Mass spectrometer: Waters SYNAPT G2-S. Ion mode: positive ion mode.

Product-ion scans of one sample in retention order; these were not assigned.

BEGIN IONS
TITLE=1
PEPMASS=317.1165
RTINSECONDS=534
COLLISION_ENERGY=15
311.1988 100
176.9324 70
214.1269 54
278.1722 51
274.1384 48
146.0750 43
195.1177 41
241.1575 40
204.9623 31
245.1186 24
END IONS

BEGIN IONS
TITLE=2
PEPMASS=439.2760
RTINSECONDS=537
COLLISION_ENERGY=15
439.2744 100
199.0527 31
421.4729 24
183.9175 23
368.1951 22
193.0982 22
191.1796 20
266.0771 19
330.3537 18
184.1979 17
225.9617 17
312.1664 17
265.0606 16
277.0738 16
248.2590 15
335.2084 15
392.1927 15
205.0156 15
222.9027 15
334.9876 15
297.7834 15
388.2780 15
403.0748 15
241.2249 14
136.0518 14
424.9789 14
333.3221 13
253.9282 13
END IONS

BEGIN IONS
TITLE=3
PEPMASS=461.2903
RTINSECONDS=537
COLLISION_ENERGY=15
364.0395 100
326.9991 98
179.8202 92
281.9261 88
441.1131 77
127.8954 75
406.1214 73
435.9390 73
427.7275 62
367.4324 58
201.8600 53
419.2361 53
461.2888 51
308.1836 50
333.9883 50
189.0995 48
351.1853 48
426.3779 48
305.3566 45
348.3568 45
377.2439 42
151.1264 40
225.2553 40
251.0321 40
310.7345 40
318.9128 40
405.2595 40
111.0398 38
END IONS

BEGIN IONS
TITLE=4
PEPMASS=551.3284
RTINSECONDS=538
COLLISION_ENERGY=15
551.3207 100
490.3307 17
418.3345 13
249.0568 12
131.0241 11
341.2145 11
309.0098 11
474.1013 10
410.8920 10
529.6331 10
199.1345 9
275.8129 9
305.3623 9
287.2759 9
499.6111 9
230.0647 8
246.8881 8
184.0717 7
326.8076 7
393.1542 7
117.0355 7
284.3312 7
353.1196 7
121.0131 6
230.1479 6
410.7224 6
260.8672 6
400.3110 6
END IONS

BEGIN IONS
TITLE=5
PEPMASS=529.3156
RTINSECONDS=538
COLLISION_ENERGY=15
324.0754 100
529.3214 66
420.2042 26
514.3469 19
522.9479 13
135.0548 11
216.0985 11
169.1290 10
232.1282 10
216.8420 9
346.1213 9
287.1503 9
485.3567 9
496.1259 9
331.1729 8
211.0807 8
338.8488 7
341.1135 7
331.1796 7
282.0179 7
240.9538 6
261.1116 6
271.1748 6
251.8441 6
333.0285 6
362.0143 6
518.2073 6
525.3383 6
END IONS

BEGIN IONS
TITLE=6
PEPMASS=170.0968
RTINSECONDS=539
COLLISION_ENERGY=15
167.0688 100
132.0548 81
144.0798 71
END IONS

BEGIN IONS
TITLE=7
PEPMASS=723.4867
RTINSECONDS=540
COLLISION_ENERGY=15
723.4874 100
685.4449 7
685.4252 5
580.7545 5
542.0685 4
705.1625 3
349.9237 3
597.2335 3
132.0463 3
628.6107 3
442.9069 3
659.8235 2
537.6356 2
667.3387 2
498.7615 2
670.2791 2
302.8794 2
361.3950 2
424.0862 2
580.8774 2
160.9767 2
166.9368 2
265.1110 2
582.4896 2
440.1746 2
542.3810 2
615.3745 2
558.9957 2
END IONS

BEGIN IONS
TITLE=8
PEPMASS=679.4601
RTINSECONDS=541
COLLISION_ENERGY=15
679.4604 100
494.4170 2
660.8840 1
470.0923 1
322.9028 1
191.0998 1
525.1061 1
641.1219 1
538.6889 1
523.2049 1
219.1928 1
428.9682 1
347.6885 1
487.2121 1
527.2869 1
128.0783 1
445.1545 1
526.8688 1
534.8165 1
600.9724 1
663.6456 1
677.6998 1
226.9659 1
595.9175 1
260.8460 1
583.9377 1
370.0473 1
485.0817 1
END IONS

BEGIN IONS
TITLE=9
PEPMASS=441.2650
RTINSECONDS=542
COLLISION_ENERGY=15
441.2595 100
337.2415 51
170.9729 47
383.1231 45
385.1801 44
416.6582 43
399.1663 29
261.1060 28
283.1862 28
296.8676 28
302.8080 27
148.0333 25
243.0531 25
246.0054 25
295.1421 25
365.3280 25
340.8996 24
399.2489 24
372.3349 23
229.8655 20
344.9152 20
364.8225 20
235.1630 19
418.3462 19
END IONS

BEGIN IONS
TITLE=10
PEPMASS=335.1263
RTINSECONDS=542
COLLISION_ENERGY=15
293.1423 100
185.1221 86
303.3125 72
184.8895 67
138.0959 64
240.9697 64
281.1349 61
335.1296 61
293.1747 58
135.9804 56
223.0254 56
123.1117 53
175.1099 50
321.1335 50
129.0720 44
281.0516 44
119.0833 42
269.1897 42
294.1610 42
223.1200 39
END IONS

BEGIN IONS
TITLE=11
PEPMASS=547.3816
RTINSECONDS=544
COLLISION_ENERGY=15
547.3819 100
205.8175 2
309.8273 2
486.0165 2
503.2589 2
508.1271 2
200.8633 2
475.0700 2
528.5098 2
374.6531 1
414.6843 1
211.9310 1
378.8605 1
357.3625 1
155.0691 1
355.1844 1
411.1882 1
202.8216 1
404.7004 1
451.7009 1
179.9394 1
297.0000 1
186.8516 1
295.1650 1
348.9848 1
390.2922 1
470.8364 1
474.0508 1
END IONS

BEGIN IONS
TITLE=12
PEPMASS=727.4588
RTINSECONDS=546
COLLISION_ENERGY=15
727.4582 100
685.4441 18
686.4307 17
613.3328 8
253.9488 7
373.8379 6
527.7187 6
657.8087 6
685.4215 6
372.7723 6
491.5736 6
427.3162 6
268.8521 5
528.5574 5
338.8889 5
200.8679 5
299.1235 4
320.8612 4
458.8940 4
530.6940 4
442.7971 4
463.1081 4
184.8909 4
563.0801 4
152.0213 3
315.1902 3
586.2119 3
663.6928 3
END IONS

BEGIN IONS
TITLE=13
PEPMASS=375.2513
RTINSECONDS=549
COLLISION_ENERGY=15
375.2508 100
244.9026 4
372.1941 4
294.7812 3
370.8520 3
211.8052 3
370.4214 3
140.9792 3
248.8145 3
317.1459 2
269.0938 2
354.2227 2
188.2247 2
280.9691 2
165.8564 2
266.3212 2
255.2321 2
295.3630 2
334.1117 2
363.3907 2
162.0849 2
230.8445 2
258.2299 2
267.2134 2
373.3918 2
190.0054 2
149.1299 2
274.9133 2
END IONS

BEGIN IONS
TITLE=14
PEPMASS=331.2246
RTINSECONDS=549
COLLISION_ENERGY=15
331.2242 100
234.1837 18
144.0457 16
240.2674 14
174.1020 13
238.1333 13
315.1906 13
231.1532 11
288.2859 11
201.7821 10
227.8260 10
226.0765 9
300.0982 9
215.9138 8
278.1682 8
240.2725 7
END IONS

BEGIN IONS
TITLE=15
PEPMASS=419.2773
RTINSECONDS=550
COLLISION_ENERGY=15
419.2777 100
393.2973 4
407.8805 3
293.1364 3
351.1488 3
157.1032 3
353.9183 3
250.1826 2
277.0811 2
404.8187 2
333.1706 2
293.9112 2
256.1773 2
328.1092 2
352.4232 2
384.2393 2
411.1841 2
297.0717 2
414.2214 1
414.3459 1
363.8695 1
416.7451 1
END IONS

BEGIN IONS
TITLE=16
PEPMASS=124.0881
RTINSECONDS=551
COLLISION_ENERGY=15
124.0953 100
END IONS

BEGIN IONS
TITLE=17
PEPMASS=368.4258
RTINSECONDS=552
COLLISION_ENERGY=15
368.4253 100
282.0412 9
156.0467 7
156.8212 7
325.3346 6
223.7964 6
184.8854 6
268.8521 6
262.0796 5
316.9033 5
194.9064 5
313.0728 5
340.0327 5
343.2983 5
294.3557 5
349.1021 5
207.2266 4
254.1270 4
351.0414 4
297.0171 4
209.1146 4
309.3557 4
361.1938 4
331.3394 4
226.9658 4
213.0858 4
270.0108 4
286.0807 4
END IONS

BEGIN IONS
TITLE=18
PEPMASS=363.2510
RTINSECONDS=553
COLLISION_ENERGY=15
363.2527 100
346.8914 29
136.1659 24
292.9931 22
303.8442 20
324.3632 19
223.1442 17
170.9443 16
326.3484 16
310.1416 15
124.1114 15
229.9687 14
152.0709 12
319.1543 12
361.2882 12
189.9835 12
351.0912 10
END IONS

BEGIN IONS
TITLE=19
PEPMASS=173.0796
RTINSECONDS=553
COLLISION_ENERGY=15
119.1462 100
146.0988 51
144.0810 34
159.0804 34
141.0533 30
132.0538 28
173.0788 28
END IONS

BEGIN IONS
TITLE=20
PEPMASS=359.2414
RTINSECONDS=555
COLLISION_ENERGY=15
359.2408 100
120.0797 4
175.0058 4
115.0560 3
178.9689 2
222.9075 2
202.1342 2
343.1872 2
END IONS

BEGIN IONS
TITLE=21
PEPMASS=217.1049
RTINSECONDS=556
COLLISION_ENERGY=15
217.1080 100
174.1405 69
116.1350 55
173.1098 51
146.0773 45
134.0750 43
144.0817 39
206.1071 39
149.0912 39
106.0677 39
158.8833 33
135.9688 31
142.0744 31
201.1248 31
159.1000 29
END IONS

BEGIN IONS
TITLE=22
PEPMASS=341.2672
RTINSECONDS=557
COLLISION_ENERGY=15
341.2679 100
324.0776 7
285.1158 6
123.0822 6
153.1751 5
168.0816 4
248.9274 4
326.2943 4
302.2195 4
332.1971 3
322.3585 3
225.2298 3
255.0786 3
301.1453 3
110.9282 3
285.1350 3
308.1863 2
127.8854 2
302.1459 2
189.0703 2
269.1405 2
295.0831 2
333.9402 2
END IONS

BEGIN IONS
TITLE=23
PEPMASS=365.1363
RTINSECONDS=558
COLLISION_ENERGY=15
365.1400 100
253.0191 96
177.0879 73
186.0457 73
185.0971 70
158.9649 67
243.0962 67
177.0938 64
258.1633 61
181.0561 55
255.0161 55
205.0707 49
209.8559 49
268.1537 49
365.1313 49
283.2377 47
182.9004 44
327.2247 41
END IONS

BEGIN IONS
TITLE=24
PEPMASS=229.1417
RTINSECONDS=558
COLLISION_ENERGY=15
212.0631 100
174.1332 94
172.0892 80
175.1030 77
116.0614 74
214.0478 66
147.0905 63
186.1124 60
133.0747 54
150.0789 51
222.0651 51
170.0945 46
143.0854 43
154.0002 43
201.0461 43
218.0846 43
END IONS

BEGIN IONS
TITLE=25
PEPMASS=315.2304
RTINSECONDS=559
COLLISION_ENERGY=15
315.2333 100
273.1662 97
213.1176 92
161.0587 87
122.0731 68
248.9882 63
181.0949 63
208.9996 61
178.9636 53
157.1033 42
190.2261 37
203.0502 37
END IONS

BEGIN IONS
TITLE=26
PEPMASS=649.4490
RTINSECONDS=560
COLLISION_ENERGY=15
649.4502 100
119.9957 4
335.7550 2
603.3176 2
397.3240 2
157.0897 2
470.6589 2
554.4571 2
591.1647 2
280.1050 2
528.0397 2
564.1124 2
513.3197 2
120.9505 2
122.8315 2
561.7103 2
525.5627 2
602.5838 2
413.4028 1
136.1316 1
382.8570 1
265.9791 1
186.9202 1
403.4473 1
252.8740 1
510.0262 1
409.3073 1
307.0854 1
END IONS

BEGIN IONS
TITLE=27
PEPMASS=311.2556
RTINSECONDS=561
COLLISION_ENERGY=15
268.2652 100
264.1425 78
224.1102 62
184.8896 58
132.0462 52
137.0964 43
173.1287 43
236.7425 43
267.1363 40
185.0930 31
169.0454 29
184.8225 29
188.0660 29
198.0114 26
186.0190 26
193.0960 25
211.2188 25
311.2597 23
124.8630 23
173.0701 23
207.9924 23
263.0212 23
END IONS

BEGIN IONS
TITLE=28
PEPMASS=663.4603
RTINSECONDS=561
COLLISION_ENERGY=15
663.4635 100
412.4128 3
495.2657 3
497.2665 2
597.2568 2
635.2968 2
434.2875 2
163.0230 2
496.2746 2
551.3300 2
625.2757 2
117.0287 2
200.8611 1
301.0755 1
607.3810 1
449.0962 1
407.7650 1
529.9551 1
640.9118 1
383.1518 1
503.8206 1
572.1461 1
505.6799 1
578.7898 1
227.2061 1
485.3858 1
499.3911 1
244.8507 1
END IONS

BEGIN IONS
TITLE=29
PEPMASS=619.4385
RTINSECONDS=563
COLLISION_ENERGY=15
619.4390 100
570.3904 2
400.0855 2
410.0947 2
115.0028 1
585.0493 1
593.6603 1
415.2035 1
144.9992 1
361.1819 1
604.4623 1
243.1578 1
388.8045 1
315.1716 1
572.5060 1
515.3195 1
444.9319 1
178.9994 1
573.4268 1
614.5584 1
216.9218 1
231.0852 1
245.8928 1
481.9294 1
339.1622 1
347.2197 1
386.8312 1
542.9946 1
END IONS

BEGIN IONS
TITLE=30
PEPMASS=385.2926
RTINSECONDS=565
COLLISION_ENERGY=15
385.2928 100
184.8907 2
264.2074 2
300.7392 1
318.9224 1
226.7746 1
265.0911 1
276.7641 1
171.1077 1
121.1589 1
156.8262 1
380.9337 1
145.0677 1
152.8277 1
241.0985 1
347.0815 1
194.0611 1
212.0659 1
271.1573 1
364.9475 1
261.2878 1
310.3163 1
182.8919 1
378.7477 1
292.0441 1
294.3470 1
325.1501 1
242.2437 1
END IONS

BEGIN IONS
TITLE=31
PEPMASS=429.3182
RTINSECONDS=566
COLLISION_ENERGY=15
429.3184 100
192.1978 5
202.7751 4
392.3940 4
311.2950 4
363.7579 3
283.2666 3
311.3024 3
158.9604 3
200.8656 2
323.8621 2
143.0869 2
278.1833 2
412.3022 2
412.6522 2
387.2374 2
200.1529 2
365.1312 2
361.1635 2
390.2210 2
413.2338 2
259.1294 1
276.1464 1
305.9146 1
388.8097 1
189.9881 1
230.0577 1
310.2767 1
END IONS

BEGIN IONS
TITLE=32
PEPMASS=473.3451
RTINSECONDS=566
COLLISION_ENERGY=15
473.3427 100
279.0624 13
200.8622 9
432.3110 9
164.9225 7
203.9996 5
145.1053 5
191.0307 5
204.9151 5
291.8090 5
202.7746 4
300.8226 4
158.9587 4
457.7424 4
184.8936 4
213.0116 4
229.0870 4
196.9766 3
429.2059 3
279.0562 3
185.2338 3
114.8917 3
386.2870 3
216.0584 3
416.1552 3
423.9001 3
430.9215 3
END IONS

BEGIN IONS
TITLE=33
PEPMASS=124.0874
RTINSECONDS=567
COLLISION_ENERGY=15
124.0855 100
123.0881 27
124.0901 18
END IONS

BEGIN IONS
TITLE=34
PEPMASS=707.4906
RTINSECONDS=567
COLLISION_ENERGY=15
707.4918 100
454.2464 2
312.3022 2
563.1909 2
594.6891 2
256.2098 2
522.8940 2
198.9746 2
339.1461 2
490.4547 2
687.9731 2
339.8105 2
383.7677 2
572.6672 2
614.5789 2
645.1486 2
531.0164 2
629.2949 2
688.3645 2
246.9395 2
315.1357 2
378.7380 2
483.7291 2
552.6208 2
700.1769 2
553.2377 2
616.4630 2
164.9196 1
END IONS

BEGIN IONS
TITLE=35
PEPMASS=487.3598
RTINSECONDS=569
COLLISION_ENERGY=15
487.3600 100
452.2602 2
234.0764 1
345.3809 1
150.1407 1
340.8991 1
353.4122 1
292.1917 1
198.2408 1
463.3082 1
128.0447 1
448.1048 1
153.0592 1
457.4076 1
333.0497 1
440.0515 1
469.3400 1
289.1458 1
354.3563 1
370.6687 1
190.8999 1
311.2834 1
403.7548 1
458.7458 1
464.1567 1
466.9673 1
351.0862 1
385.3962 1
END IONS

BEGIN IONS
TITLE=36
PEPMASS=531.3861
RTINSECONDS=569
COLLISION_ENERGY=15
531.3846 100
246.9886 1
391.1957 1
200.8651 1
415.1469 1
323.1590 1
357.2187 1
521.3760 1
482.0346 1
256.0384 1
449.2115 1
480.1293 1
219.0151 1
296.1066 1
191.0290 1
205.1102 1
465.9334 1
452.4601 1
202.8558 1
426.8816 1
329.0907 1
513.3467 1
259.8545 1
317.0123 1
320.9330 1
483.9019 1
END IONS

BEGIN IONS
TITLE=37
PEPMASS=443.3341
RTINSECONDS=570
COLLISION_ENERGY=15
443.3336 100
415.2734 2
400.1614 1
228.0999 1
311.3001 1
338.1393 1
398.0363 1
404.2664 1
325.1453 1
289.1309 1
236.0735 1
426.4620 1
335.8177 1
351.9142 1
417.2718 1
218.1877 1
241.0467 1
184.8846 1
254.2483 1
278.3366 1
344.8043 1
182.8932 1
240.0075 1
411.8796 1
240.8516 1
242.8544 1
311.3233 1
352.3163 1
END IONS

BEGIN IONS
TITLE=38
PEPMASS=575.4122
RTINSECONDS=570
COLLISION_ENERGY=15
575.4123 100
435.0649 3
155.9191 3
547.9915 2
319.0078 2
445.8366 2
268.8526 1
532.2360 1
557.5672 1
359.9875 1
488.3974 1
237.2929 1
362.7588 1
514.1797 1
396.7760 1
309.1275 1
490.2794 1
340.9694 1
436.2482 1
405.2025 1
337.1736 1
508.3384 1
529.6374 1
346.2068 1
353.8027 1
303.1812 1
494.5913 1
535.2303 1
END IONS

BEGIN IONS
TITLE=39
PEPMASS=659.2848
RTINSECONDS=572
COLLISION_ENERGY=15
659.2861 100
306.0031 79
646.7290 79
103.0973 76
549.4714 65
612.3580 64
164.0849 59
327.2223 56
447.4654 56
512.8228 51
415.9308 49
456.2339 48
547.0564 47
258.0346 46
269.7431 46
325.8426 45
597.1238 45
482.2216 44
245.9725 43
576.0879 43
229.2464 42
448.1362 42
576.5860 40
248.0589 38
302.1679 38
368.2927 38
550.8912 38
563.6207 38
END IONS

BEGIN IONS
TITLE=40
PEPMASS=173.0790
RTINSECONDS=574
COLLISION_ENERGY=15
158.0716 100
158.0605 61
158.0963 61
143.0592 59
117.0605 52
132.0818 50
146.0961 50
131.0710 48
136.0923 48
147.1063 43
160.0895 43
132.0565 34
144.0817 34
END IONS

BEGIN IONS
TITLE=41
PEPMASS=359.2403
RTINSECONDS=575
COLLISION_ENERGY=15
359.2383 100
234.1225 5
135.0059 4
105.0707 3
315.1200 3
331.1530 3
356.9225 3
282.2874 3
243.0061 2
END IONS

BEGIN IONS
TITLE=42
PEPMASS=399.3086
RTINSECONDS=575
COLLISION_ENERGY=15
399.3099 100
283.2625 20
359.2124 7
284.2645 7
274.2612 5
201.8654 5
130.0869 4
345.1902 4
284.2717 4
109.0988 4
217.8399 4
283.2709 4
147.9963 4
296.1453 3
237.1420 3
327.7539 3
311.2216 3
383.0532 3
319.0628 3
312.2944 2
325.3986 2
372.2848 2
184.8833 2
273.1024 2
END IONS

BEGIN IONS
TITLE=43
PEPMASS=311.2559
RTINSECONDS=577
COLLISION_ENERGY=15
311.2569 100
242.0872 7
286.8073 6
163.9549 5
264.9913 5
144.1032 5
232.1272 5
106.1397 5
260.8370 5
184.8930 5
227.1895 5
130.1307 4
207.1514 4
306.1511 4
119.9670 4
105.0700 4
114.0383 4
276.9719 4
275.0077 4
182.1019 4
224.2258 4
242.1724 4
167.8113 4
149.9168 4
236.2953 4
288.9078 4
290.9470 4
117.9360 4
END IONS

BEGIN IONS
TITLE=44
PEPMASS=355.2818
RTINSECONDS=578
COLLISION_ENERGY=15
355.2823 100
336.0640 2
143.0843 2
184.8907 2
339.9305 2
215.0620 1
125.9821 1
267.2045 1
185.1228 1
201.8669 1
310.8015 1
120.8855 1
170.9465 1
196.9383 1
326.8519 1
351.7984 1
307.9430 1
142.1787 1
159.0829 1
253.9679 1
END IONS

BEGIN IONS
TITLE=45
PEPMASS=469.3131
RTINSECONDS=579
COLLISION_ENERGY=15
469.3141 100
369.8300 18
161.0183 14
354.0772 14
336.0661 10
200.8609 9
322.8053 9
421.7451 9
262.8978 8
442.4909 7
434.2100 7
327.2230 6
226.8813 5
268.8539 5
431.1971 5
184.8915 5
261.1075 5
286.0729 5
353.2522 5
286.7812 5
END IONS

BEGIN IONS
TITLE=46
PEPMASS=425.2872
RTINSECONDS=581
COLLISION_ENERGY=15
425.2871 100
315.1195 6
385.1726 5
345.2022 5
246.0727 5
227.1335 4
132.9366 4
356.8101 4
384.0331 3
416.0902 3
185.1970 3
120.9666 2
128.1405 2
131.0858 2
198.8988 2
297.2391 2
161.8941 2
324.0997 2
328.9442 2
401.8513 2
406.1417 2
237.8415 2
273.0312 2
401.0891 2
180.1122 2
198.7675 2
215.0914 2
302.1452 2
END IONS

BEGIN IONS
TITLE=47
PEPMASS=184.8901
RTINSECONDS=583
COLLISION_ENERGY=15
124.1118 100
160.0854 67
183.0921 53
131.0732 51
142.0666 51
105.0716 47
147.0234 47
154.0125 40
172.1109 39
161.0891 33
107.0770 30
END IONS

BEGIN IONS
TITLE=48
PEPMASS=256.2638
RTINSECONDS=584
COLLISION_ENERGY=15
135.0932 100
154.1584 93
147.0815 89
256.2617 78
142.0784 70
200.9982 69
156.0711 65
173.1166 61
201.1144 59
228.1487 50
109.0642 44
210.0157 41
215.0928 39
131.0734 37
215.1309 35
174.8611 33
217.1437 31
141.0706 30
216.1399 30
162.1111 28
213.1052 28
229.1252 28
END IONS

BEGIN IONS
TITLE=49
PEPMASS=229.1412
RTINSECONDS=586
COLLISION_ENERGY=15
229.1447 100
122.0603 62
147.1044 58
171.0699 48
115.9673 45
106.0541 44
173.1029 43
159.1078 39
123.0000 34
182.0565 31
226.2877 28
172.0696 27
188.1182 27
213.1100 27
145.0802 25
215.1270 25
134.0851 24
180.1369 24
217.9753 24
224.9516 24
100.0607 22
106.0420 22
131.0729 22
105.0440 19
121.0782 19
145.0488 19
190.0972 19
END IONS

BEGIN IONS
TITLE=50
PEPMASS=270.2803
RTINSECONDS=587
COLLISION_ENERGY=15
270.2830 100
133.0910 27
200.1418 27
146.0619 25
184.8878 24
242.1023 22
173.1102 19
227.1447 19
130.0671 18
135.0949 18
147.0729 17
231.1244 17
230.1524 16
END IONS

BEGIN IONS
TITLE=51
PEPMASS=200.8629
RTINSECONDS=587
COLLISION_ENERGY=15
184.0248 100
131.0759 81
169.0833 81
146.0740 72
116.0567 66
161.0703 66
172.0618 62
162.1182 59
174.1132 49
117.0579 47
END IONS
